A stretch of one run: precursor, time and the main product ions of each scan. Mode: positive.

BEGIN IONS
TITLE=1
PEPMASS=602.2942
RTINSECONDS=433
499.179 6
489.206 18
475.266 6
455.233 6
439.951 6
423.020 6
417.113 6
408.248 18
407.246 12
397.213 6
390.044 6
387.052 6
374.169 100
342.141 12
326.184 12
325.060 30
324.085 12
282.068 6
277.119 6
248.100 6
227.113 24
223.073 6
213.021 12
209.956 6
204.096 6
201.099 6
191.995 6
186.081 6
152.072 6
136.067 6
132.103 6
112.049 12
107.959 6
100.988 6
97.010 6
70.064 12
END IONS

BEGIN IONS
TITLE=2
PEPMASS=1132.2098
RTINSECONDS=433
867.500 50
830.282 50
814.463 50
699.402 50
634.381 50
633.001 50
602.327 100
583.815 50
569.355 50
568.333 100
499.288 100
498.287 50
497.293 100
488.265 50
488.010 50
471.237 50
470.234 100
458.168 50
428.222 50
426.238 50
423.506 50
420.311 50
390.710 100
374.153 50
371.179 100
353.176 50
313.661 50
280.736 50
275.153 50
273.177 100
272.186 50
227.126 100
198.131 50
184.195 50
103.052 50
69.053 50
END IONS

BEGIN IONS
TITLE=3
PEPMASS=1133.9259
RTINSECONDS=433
1131.916 27
1131.779 20
1131.628 49
1131.495 20
1131.363 34
1129.057 20
928.519 20
927.505 20
913.511 13
814.483 13
771.399 13
700.391 13
699.372 41
671.193 13
656.340 13
582.328 13
570.331 13
569.338 33
568.329 100
519.268 13
498.306 27
497.290 64
490.267 13
489.262 13
488.252 86
471.246 20
470.249 42
426.255 13
389.181 13
371.177 20
273.179 27
272.170 98
270.119 13
226.119 34
155.094 13
70.071 13
END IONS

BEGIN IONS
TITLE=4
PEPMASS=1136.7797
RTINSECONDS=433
1136.772 28
1134.793 28
1134.651 28
1134.495 100
1134.338 69
1134.206 51
1134.059 28
1133.472 18
1132.058 18
1131.911 18
1131.798 18
1131.623 18
1131.491 18
1131.335 28
947.449 9
927.466 9
913.472 9
910.501 9
900.348 9
890.801 9
568.329 37
519.278 18
499.288 18
497.303 37
488.249 28
471.252 18
470.249 28
389.181 18
371.171 9
361.173 9
315.675 9
290.979 18
275.174 9
273.168 9
272.174 37
267.999 18
END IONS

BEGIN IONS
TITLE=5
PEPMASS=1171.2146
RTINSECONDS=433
1137.645 40
1137.355 60
1137.213 40
1137.047 40
1136.910 100
1136.787 40
1134.490 60
1134.343 100
1134.215 40
1133.898 40
1131.505 40
911.074 60
699.383 40
648.923 40
595.661 20
590.250 20
569.335 20
568.329 40
564.069 20
551.147 20
548.783 20
543.781 20
525.184 20
519.284 20
498.275 20
489.256 20
470.255 40
399.667 40
353.696 20
333.275 20
272.167 60
268.314 20
267.711 20
263.312 20
229.772 20
226.125 40
END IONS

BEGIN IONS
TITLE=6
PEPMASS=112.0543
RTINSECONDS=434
112.055 50
109.884 21
109.150 21
108.055 21
106.025 21
103.976 21
99.998 21
95.029 100
94.042 25
86.963 21
85.116 21
82.867 25
82.058 21
80.928 21
79.983 21
79.874 21
77.980 21
76.985 21
76.019 21
73.094 21
71.934 21
70.054 21
69.048 50
68.015 50
67.033 50
66.003 21
65.005 25
54.983 21
52.022 50
49.998 21
48.049 21
45.929 25
43.035 25
42.034 25
41.932 21
40.018 21
END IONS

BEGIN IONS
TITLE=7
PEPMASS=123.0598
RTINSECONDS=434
123.059 19
106.035 2
105.046 3
96.049 4
82.055 2
80.051 100
79.045 2
78.037 40
53.039 17
52.022 2
51.025 2
44.014 2
42.034 12
41.026 6
END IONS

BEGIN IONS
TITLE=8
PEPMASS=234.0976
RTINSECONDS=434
123.059 100
106.032 3
84.046 8
83.039 3
80.051 5
78.035 2
56.050 7
END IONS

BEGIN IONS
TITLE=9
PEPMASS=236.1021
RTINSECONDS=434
190.167 3
153.868 3
130.055 3
129.106 4
125.066 6
124.064 8
123.061 100
120.083 3
112.044 3
106.034 4
98.061 3
84.047 12
83.041 5
80.052 5
78.036 6
72.082 24
70.068 4
57.034 3
56.050 6
43.017 3
END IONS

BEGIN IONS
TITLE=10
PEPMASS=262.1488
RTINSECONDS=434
244.048 7
202.989 10
184.969 100
176.970 3
175.124 3
170.053 3
166.970 7
161.081 3
158.956 14
147.818 7
147.086 3
144.087 3
142.046 3
140.944 3
136.041 3
130.088 3
123.061 3
113.024 3
111.042 3
104.112 3
100.056 3
98.992 17
98.033 3
92.041 3
86.097 86
84.083 32
80.952 3
71.076 7
70.030 7
69.035 7
68.053 3
61.033 3
60.083 7
56.053 3
55.038 3
51.986 3
END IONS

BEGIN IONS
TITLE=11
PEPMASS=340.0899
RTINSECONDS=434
300.221 4
280.967 4
262.952 4
257.108 5
256.099 5
238.961 4
232.968 4
220.965 4
216.043 4
196.956 14
193.037 5
182.071 14
181.071 9
170.064 4
156.097 4
155.087 7
136.932 22
136.065 56
131.052 11
130.051 5
123.059 39
113.022 5
112.053 100
106.034 4
97.031 9
95.026 4
85.039 4
84.051 5
73.085 5
END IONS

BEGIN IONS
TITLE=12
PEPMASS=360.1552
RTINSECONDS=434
263.100 5
245.078 5
237.090 5
226.022 5
213.100 12
211.120 5
195.075 2
192.052 2
191.079 2
185.099 12
181.102 5
174.146 2
167.095 2
163.063 2
156.067 2
148.061 10
145.057 2
136.939 2
131.052 2
130.048 2
129.108 2
127.038 5
123.061 5
120.968 5
115.081 2
110.063 2
109.023 2
98.994 2
97.031 2
89.935 5
88.021 5
85.030 2
71.050 2
70.067 100
50.040 2
48.050 2
END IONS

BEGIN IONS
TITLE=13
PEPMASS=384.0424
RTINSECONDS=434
283.006 11
270.004 43
268.049 11
259.778 5
254.978 11
252.073 5
246.233 5
245.915 5
244.105 5
238.089 5
234.102 5
216.982 5
216.045 5
215.032 5
211.924 5
199.947 5
198.981 5
191.025 11
185.105 5
180.981 11
172.030 5
158.953 11
156.999 11
154.124 5
143.091 5
136.065 11
123.058 16
116.073 5
112.056 100
97.034 11
95.894 5
95.026 5
82.038 5
80.051 5
70.067 11
59.050 11
END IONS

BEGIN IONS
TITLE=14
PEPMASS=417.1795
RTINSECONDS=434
322.017 20
318.323 20
312.167 20
302.104 20
299.002 40
296.081 20
284.137 80
269.997 20
263.093 20
259.293 20
256.142 20
245.812 20
245.303 20
245.089 40
243.072 20
240.155 20
231.106 40
227.071 20
225.232 20
213.098 20
199.123 40
196.962 40
189.090 40
187.075 20
180.099 20
170.062 60
155.089 40
148.066 20
147.914 20
127.092 100
122.074 20
112.056 40
110.061 20
86.095 20
70.068 100
69.038 20
END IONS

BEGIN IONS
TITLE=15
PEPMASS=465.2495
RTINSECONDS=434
465.255 100
343.685 6
339.221 6
336.132 6
317.150 6
269.180 6
262.157 83
255.068 6
247.096 6
245.131 6
244.107 6
222.036 6
204.108 6
199.090 6
192.066 6
186.083 11
185.175 6
179.054 6
174.068 6
170.060 6
156.062 6
155.096 6
147.045 6
144.072 6
136.065 6
130.061 6
129.063 6
126.057 6
118.087 17
114.054 6
102.058 6
101.063 6
96.042 6
84.043 6
70.069 6
57.960 6
END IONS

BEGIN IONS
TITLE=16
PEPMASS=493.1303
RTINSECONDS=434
465.246 8
439.244 8
398.741 4
377.116 4
369.351 4
364.095 4
350.874 4
348.687 4
336.189 4
330.945 4
324.063 8
312.910 4
310.181 4
308.103 4
299.904 4
284.315 4
262.150 4
236.044 4
235.071 4
231.157 4
184.070 4
183.207 4
177.045 4
170.064 100
159.966 4
157.078 4
156.936 4
154.851 4
144.051 4
136.037 4
112.053 53
95.111 4
94.016 4
72.083 21
70.049 4
63.996 4
END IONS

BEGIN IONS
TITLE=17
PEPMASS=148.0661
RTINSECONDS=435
131.113 2
124.137 2
124.012 2
122.998 2
119.990 2
119.091 2
118.017 2
116.060 2
113.980 2
113.853 2
109.889 2
109.032 2
106.911 2
106.054 2
105.946 2
104.982 2
104.079 2
102.069 2
93.047 2
92.051 2
88.025 2
85.052 21
84.046 100
78.035 2
74.010 9
64.928 5
57.060 2
56.052 16
48.994 2
46.996 2
46.069 2
44.968 2
44.013 2
42.046 2
41.040 5
40.018 2
END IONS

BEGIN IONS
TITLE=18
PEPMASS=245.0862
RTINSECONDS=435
243.166 20
237.854 20
235.289 20
227.120 20
199.117 20
184.081 60
182.035 20
170.029 17
164.041 17
162.206 17
162.006 17
161.063 17
160.138 17
157.891 17
157.068 17
156.020 40
155.828 17
142.038 100
136.041 20
125.002 20
116.077 20
114.047 20
113.058 40
112.050 20
102.970 40
88.044 40
86.097 20
85.052 80
84.046 100
80.054 60
74.007 20
71.072 40
70.065 60
64.918 20
58.996 20
46.986 20
END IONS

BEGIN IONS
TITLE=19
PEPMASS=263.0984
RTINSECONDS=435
245.048 5
202.987 5
185.972 5
184.969 7
181.066 7
167.053 2
157.071 2
154.055 5
149.053 2
148.065 5
142.039 2
139.054 5
136.044 7
134.050 26
130.053 7
128.038 2
120.937 2
116.035 12
113.057 2
110.063 2
109.027 2
102.057 20
98.991 2
88.041 22
87.101 5
86.099 5
85.034 5
84.047 100
74.023 12
70.030 5
69.032 2
60.051 2
56.054 7
46.030 2
43.019 2
41.037 5
END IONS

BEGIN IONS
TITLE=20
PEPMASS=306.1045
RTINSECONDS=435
245.078 6
228.057 6
217.092 8
203.069 8
200.055 6
199.080 6
197.060 13
196.063 6
185.062 38
182.050 10
181.069 12
179.057 8
177.039 8
168.072 6
164.039 10
159.048 13
157.066 6
148.066 30
136.042 10
131.049 43
130.053 86
125.074 4
115.051 4
113.040 8
112.040 4
111.060 4
102.057 57
98.989 4
88.042 70
85.034 4
84.046 100
76.041 8
74.008 6
70.030 14
56.052 4
46.067 8
END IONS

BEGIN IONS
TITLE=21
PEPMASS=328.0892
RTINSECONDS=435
328.085 60
285.085 40
267.070 40
264.129 40
254.137 60
236.134 40
217.098 40
208.135 40
199.032 100
181.026 40
180.070 40
173.014 20
170.051 60
168.028 20
166.054 20
161.066 20
159.073 20
156.030 80
155.115 20
153.050 20
152.036 60
149.075 20
148.070 20
138.056 20
136.036 20
131.047 20
130.056 40
128.006 20
110.077 20
98.983 40
88.047 40
84.043 20
81.070 40
70.068 40
66.918 20
57.070 20
END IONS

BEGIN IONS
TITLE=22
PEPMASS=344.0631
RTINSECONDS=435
332.886 29
327.090 57
280.122 29
210.100 14
209.120 14
209.012 14
208.141 14
204.008 14
201.099 14
199.040 14
184.950 29
182.100 14
176.121 29
175.122 43
165.057 14
153.058 14
148.085 14
147.117 14
144.078 14
140.929 14
136.085 14
129.109 14
124.021 14
113.037 14
111.060 29
109.042 14
98.986 100
98.035 14
97.032 29
95.055 14
88.046 14
84.079 43
72.088 43
60.057 29
58.069 14
57.072 14
END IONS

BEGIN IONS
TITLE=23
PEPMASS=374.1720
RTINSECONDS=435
287.142 3
277.117 5
259.106 23
246.120 3
241.093 13
227.111 13
213.095 3
199.115 29
182.086 3
148.065 5
136.067 3
130.055 5
95.088 3
84.047 6
70.067 100
END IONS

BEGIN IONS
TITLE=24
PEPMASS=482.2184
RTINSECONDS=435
467.009 13
466.013 13
465.228 13
464.216 13
385.023 13
374.169 13
362.023 13
336.153 38
333.845 11
333.070 11
318.150 26
294.895 11
294.777 11
292.364 11
288.028 11
286.882 11
274.202 13
272.905 13
270.069 13
259.110 13
248.811 13
240.107 13
227.109 26
225.055 13
204.098 38
199.111 26
198.099 13
186.083 51
175.080 26
136.075 13
133.064 100
126.058 51
123.062 13
74.073 13
70.067 13
57.068 13
END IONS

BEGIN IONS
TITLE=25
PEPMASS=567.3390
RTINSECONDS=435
567.341 77
550.299 6
550.161 6
492.123 9
452.261 6
438.287 6
438.108 6
434.260 6
421.109 6
355.215 18
337.202 9
323.221 6
310.191 100
309.202 3
307.021 3
306.084 3
303.373 3
303.062 3
297.730 3
262.068 3
258.161 3
243.065 6
213.134 12
206.066 3
204.098 3
195.112 9
181.134 3
177.034 12
151.885 3
149.108 3
145.836 3
136.051 3
133.064 6
129.104 15
126.060 6
84.078 3
END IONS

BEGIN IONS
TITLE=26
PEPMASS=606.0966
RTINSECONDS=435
567.341 21
532.131 8
508.114 8
498.413 4
477.076 4
476.480 4
461.748 4
450.049 4
444.132 4
444.026 12
438.285 4
438.085 4
421.098 8
401.667 4
400.921 4
379.661 4
376.066 4
355.210 8
351.092 4
346.052 100
337.187 4
329.015 4
310.194 12
305.015 8
282.117 4
264.118 8
255.020 4
246.102 4
235.008 4
232.004 4
213.128 4
212.892 4
204.058 4
188.912 4
152.062 4
70.071 4
END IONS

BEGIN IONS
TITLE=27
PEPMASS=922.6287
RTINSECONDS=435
865.899 19
847.516 9
847.401 9
829.452 9
782.398 9
778.261 9
770.505 9
723.689 9
681.631 9
666.377 9
662.056 9
647.363 19
614.738 9
614.313 9
606.352 19
492.257 9
472.528 9
451.771 9
446.713 9
446.208 9
441.704 9
428.830 9
426.244 9
422.214 9
421.233 19
351.187 19
350.184 100
346.060 19
253.112 9
237.252 9
210.873 9
205.973 9
182.083 9
169.099 19
159.098 19
158.054 9
END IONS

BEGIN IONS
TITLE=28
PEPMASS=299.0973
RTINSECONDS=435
281.113 11
235.125 21
227.849 9
227.253 9
225.863 9
225.247 9
223.990 9
221.234 9
220.952 9
220.224 9
219.122 9
217.903 9
213.964 9
212.083 11
210.959 9
204.816 9
203.068 9
201.882 9
196.950 11
195.914 11
194.955 9
194.103 11
186.121 11
170.047 11
155.121 11
152.031 11
137.072 11
136.936 32
136.067 100
118.926 11
113.058 11
103.962 11
98.978 11
87.050 11
75.984 11
70.068 11
END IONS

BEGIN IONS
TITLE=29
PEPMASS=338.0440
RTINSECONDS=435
258.168 30
213.870 15
205.109 15
204.040 100
199.078 15
183.095 15
182.081 15
179.839 15
176.043 15
174.816 15
169.110 15
166.092 15
155.094 30
154.098 15
153.072 15
130.053 15
127.065 15
126.069 59
123.055 15
122.065 15
116.077 44
115.112 15
108.045 15
104.112 15
98.994 15
98.064 30
94.969 15
94.070 15
88.041 15
84.046 15
71.069 15
70.066 30
68.051 30
61.920 15
60.047 30
46.064 30
END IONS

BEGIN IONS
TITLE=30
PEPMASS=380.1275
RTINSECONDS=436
380.125 9
363.190 18
362.063 9
308.222 9
277.087 9
264.955 8
262.879 9
261.262 8
261.037 8
260.910 8
260.179 8
259.086 8
233.091 27
215.080 18
201.183 9
201.076 9
191.070 9
179.093 9
168.056 18
153.959 9
150.060 9
149.034 9
148.046 100
136.065 27
131.015 9
130.058 27
126.058 18
123.056 18
120.066 18
101.063 9
84.082 9
76.022 18
74.061 18
70.067 18
47.062 9
44.051 18
END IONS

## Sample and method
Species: Homo sapiens
Acquired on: ABI Sciex 6600 TripleTOF
Study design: Untargeted metabolomics of MCF-7 breast cancer cells comparing control cells with YEATS4 knockdown cells. The study tests how this histone crotonylation reader affects fatty acid metabolism. Pooled QC samples were also run.
Strain: MCF-7
Genotype: YEATS9 knockdown
Material: breast cancer cells
Sample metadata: sample source: MCF-7 cell; chromatography: Reversed phase; ACQUITY UPLC BEH Amide (100 x 2.1mm,1.7um)
Study: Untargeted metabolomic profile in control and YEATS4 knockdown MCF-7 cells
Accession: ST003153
